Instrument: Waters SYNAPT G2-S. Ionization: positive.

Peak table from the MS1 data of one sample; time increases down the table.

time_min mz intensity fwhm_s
3.85 309.166 3.2e2 5
3.85 205.158 3.1e2 3
3.85 226.144 2.9e2 9
3.87 477.103 7.7e2 5
3.87 165.093 3.6e2 6
3.87 197.117 3.0e2 7
3.88 266.138 9.0e2 14
3.88 516.247 7.3e2 8
3.88 196.954 6.8e2 77
3.88 264.126 4.2e2 12
3.88 139.076 3.5e2 4
3.90 395.164 7.2e2 4
3.90 109.103 3.5e2 7
3.95 285.076 2.3e3 18
3.95 371.166 4.9e2 4
3.95 337.038 3.0e2 13
3.97 137.060 4.4e2 4
3.99 164.107 9.9e2 6
3.99 257.081 7.6e2 5
3.99 252.150 6.8e2 3
3.99 288.072 4.0e2 5
4.00 166.087 8.0e2 4
4.00 226.108 5.8e2 6
4.02 135.117 3.1e3 6
4.02 325.176 2.6e3 5
4.02 223.169 2.5e3 5
4.02 392.227 2.4e3 5
4.02 413.152 1.5e3 3
4.02 457.204 1.3e3 4
4.02 177.127 1.2e3 5
4.02 511.114 8.7e2 5
4.02 473.178 8.4e2 5
4.02 459.153 7.9e2 7
4.02 417.213 7.6e2 5
4.02 357.089 6.6e2 7
4.02 375.199 6.1e2 6
4.02 133.102 5.5e2 6
4.02 347.157 5.5e2 3
4.02 205.159 5.2e2 6
4.02 242.139 5.2e2 9
4.02 149.132 5.2e2 7
4.02 213.149 4.4e2 6
4.02 280.096 4.4e2 7
4.02 139.075 3.4e2 9
4.02 281.174 3.3e2 4
4.04 264.120 3.0e3 6
4.04 241.180 1.9e3 6
4.04 224.128 1.6e3 5
4.04 265.143 1.2e3 7
4.04 149.097 1.1e3 5
4.04 107.086 8.1e2 5
4.04 444.221 6.3e2 5
4.04 121.101 5.2e2 6
4.04 247.132 4.2e2 6
4.04 205.122 3.4e2 5
4.04 105.070 3.2e2 10
4.04 223.094 3.1e2 12
4.07 165.055 1.1e3 5
4.07 239.059 9.2e2 5
4.07 196.144 9.0e2 7
4.07 137.096 8.5e2 8
4.07 136.922 5.7e2 28
4.07 258.169 3.9e2 6
4.07 131.087 3.1e2 13
4.07 249.113 3.0e2 8
4.08 347.114 9.5e2 5
4.08 207.102 3.5e2 10
4.10 261.112 6.7e2 4
4.10 243.100 5.4e2 5
4.10 793.943 4.0e2 5
4.12 793.441 9.8e2 4
4.12 485.119 6.8e2 5
4.12 459.092 5.9e2 4
4.12 177.164 5.2e2 4
4.12 309.088 5.1e2 5
4.14 325.150 2.2e3 5
4.14 229.123 9.4e2 4
4.15 231.076 1.9e3 4
4.15 308.147 1.1e3 4
4.15 240.160 1.0e3 4
4.15 268.155 8.2e2 5
4.15 171.150 5.1e2 4
4.15 147.117 4.6e2 5
4.17 280.153 4.9e2 8
4.19 251.162 5.5e2 9
4.19 151.113 4.8e2 5
4.19 233.079 4.6e2 6
4.19 290.136 3.3e2 4
4.22 175.148 4.3e2 12
4.24 372.238 1.6e3 8
4.24 173.133 8.6e2 6
4.24 264.120 4.2e2 8
4.24 223.095 3.4e2 4
4.26 240.102 1.9e3 5
4.26 152.107 3.3e2 5
4.27 191.143 2.4e3 7
4.27 407.168 2.4e3 7
4.27 209.154 7.7e2 7
4.27 309.159 6.3e2 4
4.27 423.137 5.3e2 4
4.27 485.191 5.1e2 4
4.29 367.175 7.7e2 5
4.29 135.081 4.0e2 10
4.29 109.065 3.6e2 6
4.29 270.169 3.0e2 4
4.31 308.146 1.2e3 5
4.31 301.071 5.0e2 8
4.31 149.097 3.0e2 11
4.34 237.146 9.1e2 6
4.34 167.107 8.5e2 6
4.34 268.154 7.8e2 8
4.34 207.100 6.0e2 5
4.34 219.138 3.4e2 9
4.35 299.128 7.3e2 3
4.35 281.116 4.4e2 5
4.35 379.137 3.4e2 6
4.37 151.112 3.9e2 6
4.39 451.123 3.1e3 5
4.39 149.060 1.4e3 5
4.39 549.101 4.1e2 4
4.39 720.413 3.6e2 4
4.40 299.055 3.4e3 5
4.40 473.105 1.4e3 5
4.40 181.050 3.3e2 5
4.40 205.123 3.1e2 6
4.40 280.096 3.1e2 12
4.40 587.037 2.9e2 4
4.42 335.022 1.1e3 24
4.46 325.212 2.2e3 5
4.46 239.059 1.6e3 4
4.46 277.047 9.9e2 7
4.46 372.237 9.4e2 6
4.46 223.095 7.2e2 6
4.46 299.092 6.3e2 7
4.46 439.164 4.0e2 4
4.47 412.142 3.7e3 5
4.47 364.138 9.4e2 5
4.47 165.091 6.6e2 5
4.47 265.143 6.1e2 5
4.47 396.112 4.9e2 8
4.47 245.077 3.9e2 4
4.47 156.015 3.4e2 4
4.47 267.121 3.3e2 4
4.49 390.121 3.2e3 5
4.49 395.077 1.5e3 5
4.49 458.202 6.1e2 3
4.49 121.065 5.7e2 5
4.49 236.109 3.4e2 5
4.49 188.107 3.2e2 6
4.51 257.081 2.1e3 6
4.51 197.063 1.2e3 5
4.51 304.117 3.7e2 8
4.51 345.186 3.3e2 12
4.52 351.016 4.3e2 16
4.54 353.068 4.9e2 7
4.56 232.181 7.2e2 6
4.58 226.144 1.3e3 6
4.58 406.187 1.1e3 5
4.60 266.137 6.8e2 6
4.60 390.154 3.4e2 5
4.66 285.075 6.9e2 5
4.67 359.168 5.4e2 4
4.67 409.182 4.2e2 4
4.69 269.081 3.0e3 7
4.69 165.128 8.2e2 4
4.69 147.118 5.9e2 6
4.69 467.092 5.0e2 5
4.69 123.117 3.9e2 5
4.69 175.147 3.4e2 9
4.69 447.091 3.2e2 9
4.71 201.149 1.6e3 5
4.71 399.160 1.2e3 6
4.71 271.060 6.0e2 31
4.71 415.130 5.8e2 5
4.71 183.138 4.4e2 5
4.71 360.146 4.2e2 13
4.71 236.128 3.9e2 5
4.72 219.138 2.9e2 9
4.74 451.122 7.8e2 6
4.74 275.091 6.2e2 12
4.76 253.154 1.1e3 7
4.76 239.060 6.4e2 6
4.76 377.002 3.9e2 10
4.76 171.149 3.2e2 11
4.76 299.091 3.0e2 5
4.76 223.093 2.9e2 9
4.78 200.128 2.1e3 5
4.78 125.096 6.9e2 4
4.78 222.112 4.2e2 4
4.78 249.146 4.1e2 8
4.79 238.076 3.8e2 6
4.81 125.987 5.6e2 16
4.81 139.039 3.5e2 12
4.83 286.202 5.1e2 5
4.83 149.060 4.2e2 5
4.87 226.054 1.1e3 6
4.87 233.118 4.2e2 7
4.87 360.238 3.4e2 4
4.87 174.091 3.2e2 7
4.89 253.143 5.8e2 5
